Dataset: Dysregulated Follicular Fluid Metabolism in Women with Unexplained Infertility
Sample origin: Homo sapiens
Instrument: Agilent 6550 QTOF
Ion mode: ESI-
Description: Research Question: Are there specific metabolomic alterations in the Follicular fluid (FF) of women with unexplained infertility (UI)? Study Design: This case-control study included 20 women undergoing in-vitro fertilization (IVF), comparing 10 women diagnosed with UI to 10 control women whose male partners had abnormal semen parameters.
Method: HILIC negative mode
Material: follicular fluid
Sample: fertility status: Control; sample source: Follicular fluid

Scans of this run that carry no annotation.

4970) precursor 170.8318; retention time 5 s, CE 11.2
104.9755 209, 154.9171 260, 155.9458 52, 170.8342 999

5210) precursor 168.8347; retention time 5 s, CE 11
102.9943 312, 104.9914 209, 125.0139 253, 143.0496 60, 151.8853 328, 168.8337 999

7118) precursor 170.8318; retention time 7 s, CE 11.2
126.9264 80, 127.0483 169, 134.8652 100, 136.9237 74, 170.8333 999

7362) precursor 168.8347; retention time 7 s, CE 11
104.9868 397, 134.8651 291, 136.8619 146, 151.9023 79, 168.8307 999

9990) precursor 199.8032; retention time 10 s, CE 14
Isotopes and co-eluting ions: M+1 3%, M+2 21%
109.8910 43, 112.9410 98, 127.9307 34, 138.9368 38, 162.8347 514, 163.8353 86, 164.8174 316, 164.8354 999, 165.8335 45, 165.8882 56, 166.8345 318, 174.0495 88, 199.8015 159

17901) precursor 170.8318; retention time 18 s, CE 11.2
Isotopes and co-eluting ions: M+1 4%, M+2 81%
119.0118 69, 130.9664 56, 136.8578 94, 141.8426 187, 170.8321 999

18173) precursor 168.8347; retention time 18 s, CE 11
124.9563 53, 126.8793 16, 127.8814 61, 128.8796 29, 132.8669 56, 136.8619 183, 168.8334 999

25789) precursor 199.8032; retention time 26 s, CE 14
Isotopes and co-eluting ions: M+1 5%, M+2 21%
112.9380 76, 113.9352 36, 114.9378 39, 147.8909 43, 154.8909 32, 156.9518 37, 162.8113 145, 162.8380 681, 163.8397 41, 164.8333 999, 165.8340 96, 166.8168 72, 166.8345 282, 199.8058 359

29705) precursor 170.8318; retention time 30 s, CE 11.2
128.8482 31, 130.9552 95, 134.8654 241, 134.9176 10, 136.8631 47, 138.8447 73, 170.8339 999

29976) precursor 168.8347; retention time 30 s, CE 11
125.0217 85, 125.8530 115, 127.0204 104, 134.8448 145, 134.8573 151, 168.8325 999

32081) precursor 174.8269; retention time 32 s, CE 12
130.9353 129, 130.9662 999, 132.9550 231, 132.9718 879, 133.0390 208, 135.1270 67, 139.8601 704, 158.8930 275, 174.8278 861

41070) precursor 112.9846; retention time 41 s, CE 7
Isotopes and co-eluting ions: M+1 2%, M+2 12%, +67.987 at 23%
112.9708 999, 112.9820 907

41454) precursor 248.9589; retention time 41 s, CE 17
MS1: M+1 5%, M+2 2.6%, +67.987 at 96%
112.9848 999, 113.9763 33, 205.1291 31

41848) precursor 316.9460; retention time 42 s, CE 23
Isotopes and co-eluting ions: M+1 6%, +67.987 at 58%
112.9836 999, 113.9848 32

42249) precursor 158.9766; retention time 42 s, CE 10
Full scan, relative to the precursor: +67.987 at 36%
114.9707 999, 114.9893 694, 115.9735 736, 115.9886 271, 117.0223 556, 142.8947 110

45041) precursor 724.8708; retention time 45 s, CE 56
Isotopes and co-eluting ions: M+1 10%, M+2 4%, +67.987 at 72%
112.9844 999, 180.9487 38, 180.9726 80

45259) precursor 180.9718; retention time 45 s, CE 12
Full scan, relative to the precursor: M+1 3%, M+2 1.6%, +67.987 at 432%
112.9675 999, 153.0375 332

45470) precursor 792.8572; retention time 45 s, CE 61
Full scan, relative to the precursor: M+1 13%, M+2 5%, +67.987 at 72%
112.9842 999, 180.9709 108, 248.9569 46

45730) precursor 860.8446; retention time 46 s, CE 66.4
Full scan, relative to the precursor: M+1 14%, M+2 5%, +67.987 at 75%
112.9839 999, 180.9708 109, 248.9582 85

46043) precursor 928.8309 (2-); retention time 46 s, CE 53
112.9840 999, 180.9704 232, 248.9588 560, 250.9582 33, 316.9445 234, 384.9306 118, 452.9254 35

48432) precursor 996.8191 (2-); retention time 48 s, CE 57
102.9571 49, 112.9835 999, 113.9876 39, 180.9701 223, 248.9575 493, 249.9652 36, 316.9454 335, 317.9494 44, 384.9324 123, 452.9002 59, 452.9220 61, 520.9011 38

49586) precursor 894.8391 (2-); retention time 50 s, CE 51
112.9841 999, 113.9819 36, 180.9700 243, 248.9586 440, 316.9447 244, 384.8748 34, 384.9334 84, 452.9141 38

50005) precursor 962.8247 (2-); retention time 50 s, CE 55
112.9846 999, 180.9711 153, 248.9582 379, 249.9628 32, 316.9442 236, 384.9315 119, 452.8928 32, 452.9232 89, 520.8889 35, 520.9066 31

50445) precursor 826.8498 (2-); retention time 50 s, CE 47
112.9841 999, 180.9723 189, 248.9574 431, 316.9443 194, 384.8925 33, 384.9362 72

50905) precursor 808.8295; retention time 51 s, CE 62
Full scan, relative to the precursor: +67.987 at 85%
112.9841 999, 180.9574 43, 180.9733 97

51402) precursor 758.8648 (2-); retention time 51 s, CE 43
112.9846 999, 180.9716 204, 248.9588 355, 249.9640 32, 316.8886 33, 316.9468 145

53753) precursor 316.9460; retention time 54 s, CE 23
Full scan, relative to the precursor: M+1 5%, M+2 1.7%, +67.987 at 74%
112.9848 999, 113.9680 30, 113.9892 49, 238.7833 54

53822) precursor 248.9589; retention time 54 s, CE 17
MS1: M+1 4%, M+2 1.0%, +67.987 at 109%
112.9822 999, 113.1894 74

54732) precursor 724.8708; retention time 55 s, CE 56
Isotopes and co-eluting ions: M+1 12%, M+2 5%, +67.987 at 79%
112.9846 999, 180.9720 108, 237.0914 50

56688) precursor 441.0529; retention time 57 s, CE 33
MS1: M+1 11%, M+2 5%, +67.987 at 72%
112.9849 45, 237.0898 999, 238.0928 118, 239.0911 51

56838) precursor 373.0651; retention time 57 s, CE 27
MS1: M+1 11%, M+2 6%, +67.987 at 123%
102.9548 32, 237.0898 999, 238.0931 118, 239.0893 42

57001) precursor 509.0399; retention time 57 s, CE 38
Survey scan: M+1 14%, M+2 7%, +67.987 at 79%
112.9827 101, 237.0901 999, 238.0910 96, 239.0817 34

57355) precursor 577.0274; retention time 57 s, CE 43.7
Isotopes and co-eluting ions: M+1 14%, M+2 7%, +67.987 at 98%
112.9844 173, 237.0903 999, 238.0903 76, 305.0793 37

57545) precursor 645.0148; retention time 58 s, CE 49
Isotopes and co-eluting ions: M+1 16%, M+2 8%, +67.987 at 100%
102.9565 44, 112.9858 309, 237.0897 999, 238.0914 67, 239.0879 72, 305.0794 49

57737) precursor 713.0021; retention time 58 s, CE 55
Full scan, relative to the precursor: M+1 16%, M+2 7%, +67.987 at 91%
112.9842 464, 237.0902 999, 238.0665 35, 238.0930 76, 239.0897 54, 305.0782 74

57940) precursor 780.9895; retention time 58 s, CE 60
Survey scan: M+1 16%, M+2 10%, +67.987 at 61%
112.9830 432, 131.0430 39, 237.0875 999, 238.0766 46, 239.0822 43, 257.0439 31, 305.0271 39, 305.0691 94

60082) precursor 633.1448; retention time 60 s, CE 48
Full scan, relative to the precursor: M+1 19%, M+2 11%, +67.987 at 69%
237.0891 999, 238.0940 71, 239.0813 37

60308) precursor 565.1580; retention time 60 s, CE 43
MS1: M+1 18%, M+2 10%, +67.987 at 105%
145.0606 50, 237.0885 999, 238.0615 41, 238.0923 83, 239.0866 41

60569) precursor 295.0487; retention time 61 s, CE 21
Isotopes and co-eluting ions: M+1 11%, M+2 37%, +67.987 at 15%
106.9793 39, 116.0696 126, 118.0493 53, 145.0603 45, 237.0891 999, 238.0957 108, 239.0865 37

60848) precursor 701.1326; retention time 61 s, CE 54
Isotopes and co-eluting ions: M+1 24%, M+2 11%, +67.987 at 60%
179.0655 32, 237.0902 999, 238.0907 107, 239.0898 50

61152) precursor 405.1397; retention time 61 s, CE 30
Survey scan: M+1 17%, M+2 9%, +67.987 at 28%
127.0517 31, 145.0584 64, 237.0892 999, 238.0902 86, 239.0855 37

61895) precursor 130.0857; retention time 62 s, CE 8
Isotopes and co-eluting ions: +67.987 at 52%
100.0403 16, 113.0211 156, 113.0536 82, 114.0177 195, 114.0498 80, 130.0861 999

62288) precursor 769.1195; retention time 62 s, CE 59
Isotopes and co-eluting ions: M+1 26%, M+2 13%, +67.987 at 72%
102.0780 54, 104.0360 51, 117.0372 45, 118.0510 131, 131.0469 48, 145.0371 60, 145.0619 92, 146.0808 43, 173.9480 41, 203.0199 62, 237.0867 999, 238.0913 118, 239.0628 51, 240.0161 46

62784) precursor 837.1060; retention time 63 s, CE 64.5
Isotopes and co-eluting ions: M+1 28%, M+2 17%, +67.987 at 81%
104.0331 72, 106.9744 54, 118.0426 53, 127.0491 95, 128.0367 66, 145.0594 140, 167.0321 67, 222.9033 63, 230.8809 67, 237.0526 183, 237.0910 999, 238.0939 176, 260.9752 86, 283.0247 51

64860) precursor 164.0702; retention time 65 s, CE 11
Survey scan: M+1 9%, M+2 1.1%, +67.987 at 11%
103.0538 999, 104.0358 58, 104.0572 164, 107.9974 150, 118.0678 191, 122.0355 50, 133.0195 72, 147.0414 907, 148.0434 159, 149.0533 119, 164.0678 513

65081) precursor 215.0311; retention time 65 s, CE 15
101.0205 460, 114.0432 492, 116.0748 380, 130.0682 415, 130.8677 746, 145.0607 999, 146.9870 605, 147.0409 344, 148.0141 603, 148.0450 870, 154.0999 616, 171.8829 522, 172.8893 831, 199.0709 322

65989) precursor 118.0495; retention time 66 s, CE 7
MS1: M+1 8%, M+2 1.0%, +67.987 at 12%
101.9263 282, 118.0463 999

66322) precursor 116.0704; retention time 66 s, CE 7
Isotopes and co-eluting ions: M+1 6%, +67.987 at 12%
101.0388 147, 116.0717 999

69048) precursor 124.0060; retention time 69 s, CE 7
109.0395 30, 124.0058 999

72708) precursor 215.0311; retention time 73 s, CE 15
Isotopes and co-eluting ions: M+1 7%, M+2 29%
114.0430 223, 119.0091 363, 128.9914 725, 145.0567 774, 148.0603 488, 154.1140 322, 154.8825 865, 169.9754 999, 171.8833 496, 171.9194 198, 173.9570 186

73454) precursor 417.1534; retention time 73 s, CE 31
237.0903 999, 238.0652 33, 238.0903 103, 239.0905 65

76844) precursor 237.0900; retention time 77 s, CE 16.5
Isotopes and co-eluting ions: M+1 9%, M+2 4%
102.9525 32, 106.9759 35, 127.0790 13, 135.9958 23, 136.9352 11, 147.8956 35, 152.8701 8, 159.9102 10, 179.0461 52, 180.0582 21, 185.9803 32, 193.0611 36, 207.0374 19, 237.0913 999

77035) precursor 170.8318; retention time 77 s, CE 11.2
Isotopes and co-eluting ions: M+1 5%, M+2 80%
100.9835 59, 104.9862 95, 105.0055 22, 131.0788 80, 136.9190 143, 136.9355 124, 170.8317 999

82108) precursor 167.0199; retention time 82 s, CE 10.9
106.9664 140, 123.9903 260, 124.0127 999, 124.9410 152, 125.0161 167, 126.0179 97, 126.8717 64, 132.8595 118, 149.0106 40

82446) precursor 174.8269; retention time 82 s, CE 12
101.0073 212, 102.9695 176, 116.0711 260, 130.9489 796, 130.9691 999, 132.9585 216, 160.8980 117

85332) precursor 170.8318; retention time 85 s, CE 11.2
134.8663 75, 136.8620 105, 136.9272 230, 154.9133 85, 170.8344 999

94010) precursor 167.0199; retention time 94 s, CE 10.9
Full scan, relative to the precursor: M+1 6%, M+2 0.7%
124.0035 669, 124.0155 999, 125.0167 45, 126.0257 49

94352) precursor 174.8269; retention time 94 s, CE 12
130.9514 591, 130.9653 999, 132.9696 338, 133.0462 169, 143.8584 161, 146.9318 140, 174.8258 965

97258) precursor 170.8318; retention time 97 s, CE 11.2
114.9073 228, 118.9734 61, 126.8619 383, 153.8918 368, 156.9082 294, 170.8315 999

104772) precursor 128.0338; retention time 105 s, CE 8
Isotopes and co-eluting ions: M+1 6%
101.0216 398, 120.9768 316, 128.0359 999

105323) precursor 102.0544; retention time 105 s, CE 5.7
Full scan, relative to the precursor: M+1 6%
102.0442 999, 102.0531 779, 102.0745 24, 102.1863 43

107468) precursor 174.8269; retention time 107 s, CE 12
101.0073 92, 102.9872 257, 113.0326 408, 118.0301 179, 119.0194 142, 130.9448 564, 130.9631 999, 132.9712 86, 136.9516 156, 141.8595 257, 146.9583 618, 158.9211 344

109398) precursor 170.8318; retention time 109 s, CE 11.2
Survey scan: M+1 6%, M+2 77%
103.0226 70, 103.0381 100, 128.8599 233, 131.0790 241, 134.8625 182, 136.8490 166, 156.8516 60, 170.8332 999

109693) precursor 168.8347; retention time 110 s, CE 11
103.0367 290, 126.0184 186, 134.8411 318, 134.8666 356, 136.8511 131, 168.8370 999

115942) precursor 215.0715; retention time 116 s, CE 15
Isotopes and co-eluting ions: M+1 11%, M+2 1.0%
125.8737 35, 125.9868 55, 126.9347 60, 128.9946 41, 129.0355 999, 130.0114 70, 130.0381 155, 198.0807 32, 198.9093 61, 215.0747 274

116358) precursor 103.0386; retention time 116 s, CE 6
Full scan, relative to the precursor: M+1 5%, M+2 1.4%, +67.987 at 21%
100.0055 94, 103.0403 999

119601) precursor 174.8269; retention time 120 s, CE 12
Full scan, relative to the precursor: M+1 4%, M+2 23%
103.0338 167, 104.9649 347, 130.9524 316, 130.9648 999, 130.9911 62, 132.9632 393, 148.0018 258, 149.0066 223, 157.8780 186, 158.8752 317, 158.9204 206, 174.8253 625

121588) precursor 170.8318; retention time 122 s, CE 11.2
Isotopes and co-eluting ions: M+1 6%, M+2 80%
103.0395 476, 108.9918 105, 109.9896 320, 126.9813 186, 130.9632 76, 131.0827 271, 136.8545 121, 145.0294 158, 154.9256 121, 170.8321 999

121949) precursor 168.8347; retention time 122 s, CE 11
103.0372 999, 104.9933 215, 134.8374 345, 134.8611 461, 136.8373 172, 136.9393 123

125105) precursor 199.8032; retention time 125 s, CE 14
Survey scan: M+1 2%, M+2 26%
112.9094 44, 112.9352 46, 116.8865 53, 145.0138 60, 147.8869 57, 162.8378 931, 164.8329 999, 166.8119 95, 166.8311 181, 166.8485 68, 166.8652 49, 168.8614 51, 182.8584 55, 199.8044 170

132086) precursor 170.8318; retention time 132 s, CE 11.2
102.0145 21, 125.8694 126, 128.8756 144, 130.9635 71, 131.0846 145, 134.8651 82, 136.8643 45, 136.9243 106, 137.9321 212, 170.8339 999

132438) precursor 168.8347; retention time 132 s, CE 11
103.0296 127, 124.0032 65, 125.0231 118, 126.8802 202, 126.9457 91, 127.0491 84, 134.8689 201, 168.8353 999

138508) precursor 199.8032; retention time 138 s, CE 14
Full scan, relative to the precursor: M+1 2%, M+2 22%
109.0344 49, 112.9080 42, 114.9260 50, 130.9797 52, 147.8613 62, 154.9169 66, 162.8377 999, 163.8398 73, 164.8343 974, 166.8092 39, 166.8349 52, 166.8669 69, 168.8469 41, 199.8033 177

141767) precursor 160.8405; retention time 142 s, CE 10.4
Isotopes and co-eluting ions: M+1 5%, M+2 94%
108.0158 161, 116.9742 277, 116.9847 171, 143.8997 323, 144.8952 278, 160.8427 999

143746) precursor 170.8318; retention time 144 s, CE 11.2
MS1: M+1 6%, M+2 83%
119.0158 442, 119.0384 36, 128.8629 328, 134.8616 387, 154.8779 94, 170.8324 999

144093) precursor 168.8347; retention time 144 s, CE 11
123.8888 121, 125.0239 221, 126.8528 129, 126.8793 296, 132.8635 240, 134.8656 480, 136.8422 205, 168.8367 999

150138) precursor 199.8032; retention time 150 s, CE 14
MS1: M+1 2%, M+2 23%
129.9135 79, 147.8920 46, 162.8387 712, 163.8365 47, 164.8327 999, 166.8149 92, 166.8323 104, 199.8033 272

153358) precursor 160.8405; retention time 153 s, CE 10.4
114.9784 135, 118.0300 129, 118.9966 69, 120.9307 445, 142.8716 185, 142.8951 312, 143.8326 252, 144.8810 159, 160.8400 999

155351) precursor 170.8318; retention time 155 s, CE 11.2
128.8712 170, 130.9635 53, 136.8295 47, 136.8582 151, 170.8303 999

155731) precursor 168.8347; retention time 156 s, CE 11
102.9873 701, 103.0332 385, 110.9849 135, 125.0036 195, 126.8793 157, 134.8600 315, 136.8586 102, 150.9294 213, 168.8358 999

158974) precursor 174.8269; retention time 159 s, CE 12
118.9665 133, 130.8755 126, 130.9402 305, 130.9666 999, 132.9515 68, 133.8924 192, 141.8477 64, 158.8947 87, 158.9124 50, 174.8263 540

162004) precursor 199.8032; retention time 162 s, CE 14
113.9401 37, 156.9301 32, 162.8151 245, 162.8376 707, 163.8041 54, 164.8344 999, 165.8221 36, 166.8324 130, 166.8638 35, 181.8754 30, 183.0940 40

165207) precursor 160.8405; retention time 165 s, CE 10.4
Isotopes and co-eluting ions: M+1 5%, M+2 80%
120.9417 156, 123.0879 43, 135.0471 130, 142.8804 292, 142.8958 120, 143.0322 162, 143.8574 280, 150.1564 135, 160.8401 999

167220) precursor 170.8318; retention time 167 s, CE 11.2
126.8723 104, 127.8696 48, 128.8770 236, 129.8775 111, 130.9632 173, 134.8489 59, 136.8461 138, 136.8701 239, 142.9905 116, 170.8311 999

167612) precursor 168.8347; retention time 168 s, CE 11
103.0130 807, 104.9968 472, 120.9723 192, 125.0254 730, 126.8777 355, 134.8651 325, 136.8578 396, 142.9905 403, 168.8345 999

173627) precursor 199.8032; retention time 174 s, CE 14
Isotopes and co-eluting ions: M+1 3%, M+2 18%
101.0738 38, 112.9349 56, 156.8562 34, 162.8373 550, 164.8355 999, 166.8003 49, 166.8333 92, 199.8035 158

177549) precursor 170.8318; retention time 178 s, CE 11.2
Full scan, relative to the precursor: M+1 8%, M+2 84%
126.8656 999, 126.8791 674, 128.8788 211, 136.9368 511

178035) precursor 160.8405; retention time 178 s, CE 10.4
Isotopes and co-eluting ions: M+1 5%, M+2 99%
118.0261 406, 119.0365 37, 143.8662 282, 160.8427 999

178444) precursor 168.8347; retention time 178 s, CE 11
104.9943 145, 124.8900 224, 125.0048 335, 126.9312 208, 126.9540 430, 132.8688 268, 134.8485 260, 134.8638 999, 156.9955 43, 168.8342 550

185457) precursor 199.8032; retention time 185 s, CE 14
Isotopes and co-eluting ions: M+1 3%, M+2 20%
114.9144 51, 162.8091 147, 162.8388 777, 164.8356 999, 165.8062 32, 165.8371 80, 166.8011 37, 166.8321 77, 166.8485 40, 182.1008 45, 199.8032 237

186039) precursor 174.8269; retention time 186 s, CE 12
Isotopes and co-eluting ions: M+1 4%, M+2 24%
102.9733 147, 130.9611 883, 132.9713 211, 133.0277 106, 141.8721 124, 142.8905 215, 158.8991 230, 158.9237 130, 161.0085 133, 174.8264 999
